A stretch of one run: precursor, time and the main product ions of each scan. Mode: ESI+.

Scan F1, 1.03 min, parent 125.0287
84.9608	999
107.0856	319
125.0255	256

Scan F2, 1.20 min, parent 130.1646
84.9632	985
88.9542	899
102.9702	999
106.9991	799
112.9569	728

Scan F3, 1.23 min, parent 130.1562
97.0054	80
110.0184	121
130.1595	999

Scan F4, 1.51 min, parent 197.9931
156.9642	55
160.9796	50
174.9711	999
175.9703	95
179.9856	85
185.1292	49
192.9902	83

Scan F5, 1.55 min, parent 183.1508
82.0694	76
88.9338	101
97.9771	103
107.9473	68
112.9508	53
113.9623	249
114.9306	75
115.9751	104
118.9419	54
128.9345	92
130.8900	86
131.9734	177
141.9573	778
148.9789	79
159.9682	999
177.9810	202

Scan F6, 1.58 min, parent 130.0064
107.0014	999
114.9797	548

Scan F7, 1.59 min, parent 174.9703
104.4342	143
133.9256	93
149.4817	113
151.9455	250
152.2065	30
163.5806	117
174.9713	999

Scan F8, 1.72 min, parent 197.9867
152.0691	143
156.9593	107
163.0419	100
165.0739	86
170.0532	134
174.9712	999
192.9821	130
197.9907	105

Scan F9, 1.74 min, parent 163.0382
117.0350	119
117.0544	100
135.0414	489
145.0355	133
160.9820	137
163.0365	999

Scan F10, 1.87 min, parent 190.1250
134.0680	184
155.1017	240
163.0341	61
167.9468	254
172.9611	207
190.1272	999

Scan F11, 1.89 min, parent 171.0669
92.9928	68
97.9902	225
130.0089	99
134.0105	67
135.0422	116
135.0643	48
139.0158	92
145.0283	45
154.0907	76
157.0269	132
163.0405	999

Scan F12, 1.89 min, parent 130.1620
84.9614	645
119.0177	999

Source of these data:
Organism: Rosmarinus officinalis
Instrument: Maxis II qTOF
Sample: material: stem; setting: plant zone 5; method: Maxis II qTOF
Title: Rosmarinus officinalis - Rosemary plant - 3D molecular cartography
